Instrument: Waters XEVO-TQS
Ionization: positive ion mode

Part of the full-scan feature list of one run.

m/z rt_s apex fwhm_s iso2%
762.475 562 2.7e7 14 -
763.051 562 2.2e7 5 -
762.539 562 2.1e7 12 -
800.303 562 2.1e7 10 -
762.667 562 2.0e7 7 -
762.795 562 2.0e7 6 -
762.859 562 2.0e7 7 -
800.943 562 2.0e7 11 -
798.383 562 1.9e7 18 -
762.731 562 1.9e7 11 -
762.923 562 1.8e7 8 -
757.419 563 1.3e8 18 -
757.355 563 1.1e8 16 -
760.491 563 1.0e8 16 -
760.555 563 1.0e8 16 -
760.875 563 9.7e7 16 -
760.619 563 9.5e7 15 -
760.939 563 9.3e7 16 -
761.131 563 8.7e7 14 -
761.515 563 5.3e7 16 -
761.579 563 4.8e7 15 -
762.219 563 3.7e7 15 -
798.831 563 3.7e7 17 -
798.895 563 3.4e7 17 -
799.087 563 3.3e7 16 -
798.639 563 3.2e7 18 -
798.767 563 3.1e7 20 -
762.347 563 3.1e7 15 -
799.407 563 3.1e7 18 -
799.727 563 3.1e7 17 -
799.791 563 3.0e7 16 -
799.471 563 2.9e7 19 -
799.535 563 2.9e7 17 -
799.343 563 2.9e7 19 -
799.215 563 2.9e7 16 -
798.447 563 2.8e7 16 -
799.919 563 2.8e7 14 -
799.983 563 2.7e7 17 -
799.663 563 2.7e7 15 -
799.599 563 2.6e7 16 -
799.855 563 2.4e7 18 -
800.367 563 2.3e7 12 -
801.007 563 2.3e7 12 -
800.815 563 2.3e7 12 -
800.687 563 2.2e7 12 -
800.431 563 2.2e7 10 -
800.879 563 2.1e7 11 -
801.135 563 2.1e7 11 -
800.495 563 2.1e7 10 -
801.071 563 2.0e7 11 -
762.603 563 1.9e7 6 -
760.107 564 1.3e8 18 -
760.171 564 1.3e8 18 -
760.235 564 1.3e8 17 -
760.427 564 1.2e8 16 -
760.811 564 9.8e7 16 -
761.003 564 9.1e7 16 -
761.259 564 7.5e7 15 -
761.323 564 6.8e7 16 -
761.387 564 6.1e7 16 -
761.643 564 5.2e7 16 -
761.707 564 5.0e7 16 -
761.899 564 4.9e7 15 -
761.835 564 4.9e7 15 -
761.771 564 4.8e7 17 -
798.511 564 3.0e7 16 -
798.575 564 2.9e7 20 -
798.703 564 2.9e7 18 -
800.175 564 2.4e7 12 -
800.751 564 2.3e7 12 -
800.559 564 2.2e7 11 -
516.682 564 1.7e7 15 -
799.023 565 3.1e7 18 -
799.151 565 2.9e7 20 -
757.227 565 2.8e7 12 -
516.234 565 2.5e7 25 -
800.047 565 2.4e7 13 -
516.618 565 2.2e7 20 -
800.239 565 2.1e7 12 -
799.279 566 2.6e7 17 -
800.111 566 2.4e7 11 -
516.554 566 2.3e7 17 -
800.623 566 2.1e7 13 -
831.922 569 1.3e8 18 -
835.890 569 3.3e7 16 -
835.570 569 3.1e7 17 -
542.414 569 1.8e7 14 -
831.794 570 1.3e8 17 -
831.986 570 1.3e8 18 -
831.666 570 1.3e8 16 -
831.602 570 1.3e8 16 -
832.434 570 1.3e8 16 -
832.370 570 1.3e8 16 -
832.178 570 1.3e8 16 -
832.754 570 1.3e8 16 -
831.538 570 1.3e8 16 -
832.498 570 1.3e8 16 -
832.306 570 1.3e8 16 -
832.882 570 1.3e8 16 -
833.906 570 1.2e8 16 -
833.074 570 1.2e8 16 -
833.138 570 1.2e8 16 -
834.290 570 8.7e7 16 -
831.346 570 6.3e7 15 -
835.314 570 4.5e7 15 -
835.378 570 4.2e7 17 -
831.282 570 3.9e7 15 -
835.762 570 3.2e7 16 -
836.018 570 2.9e7 15 -
836.274 570 2.2e7 10 -
836.338 570 2.1e7 10 -
836.402 570 1.9e7 11 -
836.466 570 1.7e7 5 -
831.858 571 1.3e8 18 -
831.730 571 1.3e8 18 -
832.050 571 1.3e8 17 -
832.114 571 1.3e8 16 -
832.242 571 1.3e8 16 -
832.562 571 1.3e8 16 -
832.946 571 1.3e8 16 -
832.818 571 1.3e8 16 -
832.690 571 1.3e8 16 -
833.010 571 1.2e8 17 -
832.626 571 1.2e8 17 -
833.458 571 1.2e8 16 -
833.778 571 1.2e8 16 -
833.842 571 1.2e8 16 -
833.586 571 1.2e8 16 -
833.394 571 1.2e8 16 -
833.202 571 1.2e8 16 -
833.522 571 1.2e8 16 -
833.714 571 1.1e8 16 -
833.970 571 1.1e8 16 -
833.330 571 1.1e8 16 -
834.034 571 1.1e8 16 -
833.650 571 1.1e8 16 -
831.474 571 1.1e8 16 -
833.266 571 1.1e8 16 -
834.098 571 1.0e8 16 -
834.162 571 1.0e8 17 -
831.410 571 9.0e7 16 -
834.354 571 8.6e7 15 -
834.418 571 7.4e7 17 -
834.482 571 6.8e7 16 -
834.546 571 6.7e7 16 -
834.802 571 6.5e7 16 -
834.866 571 6.3e7 16 -
834.738 571 6.2e7 16 -
834.610 571 6.1e7 17 -
834.994 571 5.9e7 16 -
834.674 571 5.9e7 17 -
835.058 571 5.6e7 17 -
834.930 571 5.6e7 16 -
835.122 571 5.1e7 17 -
835.186 571 4.9e7 17 -
835.250 571 4.7e7 16 -
835.442 571 4.1e7 16 -
835.506 571 3.5e7 16 -
835.698 571 3.4e7 15 -
835.634 571 3.3e7 15 -
835.826 571 3.2e7 15 -
835.954 571 3.2e7 15 -
836.082 571 3.0e7 14 -
836.146 571 2.9e7 14 -
836.210 571 2.5e7 14 -
831.218 571 2.0e7 6 -
542.350 571 1.9e7 13 -
542.606 571 1.6e7 8 -
542.030 571 1.5e7 11 -
834.226 573 8.9e7 16 -
542.158 575 1.7e7 14 -
542.478 575 1.7e7 18 -
542.542 576 1.8e7 12 -
542.286 576 1.7e7 24 -
542.094 576 1.6e7 11 -
571.603 578 1.6e7 14 -
571.219 579 1.7e7 20 -
570.963 580 1.9e7 18 -
571.283 580 1.8e7 16 -
571.347 580 1.8e7 17 -
571.091 580 1.6e7 15 -
570.387 581 3.9e7 31 -
570.451 581 3.7e7 29 -
570.259 581 3.6e7 34 -
570.195 581 3.5e7 31 -
570.579 581 3.4e7 37 -
570.067 581 3.1e7 33 -
571.411 581 1.8e7 17 -
569.875 581 1.8e7 19 -
571.475 581 1.6e7 20 -
750.570 581 1.6e7 21 -
571.667 581 1.4e7 14 -
570.323 582 3.5e7 30 -
570.515 582 3.5e7 32 -
570.643 582 3.2e7 37 -
570.003 582 3.0e7 32 -
570.771 582 2.5e7 39 -
570.707 582 2.5e7 43 -
571.027 582 1.8e7 18 -
571.155 582 1.7e7 19 -
571.539 582 1.6e7 15 -
570.131 583 3.0e7 33 -
569.939 586 2.6e7 33 -
570.835 586 2.1e7 28 -
570.899 587 1.8e7 26 -
687.523 588 1.5e7 40 -
798.703 600 1.4e7 7 -
325.985 602 1.7e7 18 -
687.459 607 1.8e7 42 -
834.866 607 1.4e7 8 -
537.229 612 1.4e7 17 -
612.697 615 1.6e7 151 -
402.099 615 1.6e7 22 -
612.761 616 1.6e7 121 -
612.313 620 2.7e7 224 -
612.377 621 2.5e7 195 -
91.159 621 1.6e7 17 -
613.081 621 1.6e7 109 -
613.017 621 1.6e7 80 -
516.618 622 1.5e7 8 -
570.003 623 1.4e7 11 -
612.569 624 1.8e7 157 -
460.031 624 1.4e7 15 -
612.953 629 1.7e7 107 -
334.820 631 1.5e7 22 -
612.825 633 1.7e7 115 -
90.903 635 1.5e7 8 -
460.352 637 1.4e7 13 -
612.505 639 2.2e7 160 -
388.656 639 1.5e7 42 -
90.967 640 1.7e7 14 -
537.101 642 1.8e7 155 -
609.369 646 2.5e7 193 -
387.760 646 1.5e7 16 -
612.633 649 1.8e7 164 -
267.858 649 1.7e7 49 -
91.159 649 1.6e7 46 -
91.031 650 1.6e7 128 -
331.555 650 1.5e7 11 -
402.483 651 1.6e7 44 -
536.781 652 2.3e7 161 -
612.441 652 2.2e7 182 -
536.653 652 1.8e7 160 -
91.223 652 1.6e7 53 -
612.889 653 1.6e7 114 -
326.626 653 1.6e7 43 -
516.618 653 1.5e7 22 -
536.397 654 2.2e7 219 -
268.498 654 1.8e7 49 -
834.290 654 1.4e7 10 -
536.525 655 2.0e7 155 -
487.877 655 1.5e7 46 -
537.742 656 1.7e7 7 -
537.293 660 1.6e7 78 -
570.643 661 1.5e7 41 -
460.223 661 1.4e7 12 -
535.437 665 1.7e7 114 -
387.760 667 1.5e7 18 -
460.480 667 1.4e7 7 -
536.973 670 1.8e7 151 -
537.869 670 1.4e7 22 -
535.501 671 2.4e7 222 -
537.421 671 1.4e7 15 -
537.037 672 2.0e7 165 -
536.461 672 1.9e7 171 -
402.548 672 1.4e7 44 -
536.589 675 1.8e7 155 -
537.229 675 1.7e7 114 -
460.031 678 1.5e7 75 -
401.907 681 1.6e7 31 -
460.287 682 1.5e7 20 -
362.794 683 1.4e7 63 -
536.333 684 2.4e7 230 -
90.903 684 1.6e7 97 -
537.677 684 1.4e7 7 -
537.934 686 1.4e7 20 -
537.165 688 1.9e7 149 -
536.845 688 1.9e7 158 -
570.579 688 1.5e7 40 -
91.159 688 1.4e7 67 -
536.909 692 1.9e7 155 -
536.717 692 1.9e7 159 -
91.095 693 1.7e7 147 -
331.555 693 1.6e7 24 -
460.543 693 1.4e7 10 -
751.210 697 1.4e7 12 -
460.159 698 1.5e7 50 -
751.274 709 1.4e7 12 -
751.210 710 1.4e7 39 -
325.857 713 1.6e7 18 -
760.619 714 1.5e7 18 -
537.869 715 1.4e7 18 -
750.634 718 1.4e7 73 -
751.146 719 1.5e7 58 -
460.223 722 1.5e7 67 -
750.826 728 1.5e7 92 -
331.555 729 1.6e7 13 -
460.480 742 1.4e7 32 -
460.159 751 1.5e7 58 -
91.159 758 1.7e7 56 -
570.131 759 1.4e7 101 -
402.548 762 1.5e7 22 -
331.555 765 1.9e7 87 -
760.811 767 1.4e7 52 -
612.441 772 1.5e7 15 -
460.223 772 1.5e7 31 -
362.794 784 1.6e7 64 -
181.303 793 1.7e7 115 -
487.877 800 1.6e7 91 -
760.619 802 1.6e7 122 -
401.907 806 1.7e7 160 -
760.747 806 1.5e7 29 -
460.543 813 1.5e7 41 -
91.223 818 1.4e7 8 -
536.333 835 1.6e7 15 -
612.377 836 1.4e7 52 -
91.159 845 1.5e7 83 -
362.794 846 1.4e7 32 -
387.760 863 1.4e7 24 -
570.643 872 1.5e7 6 -
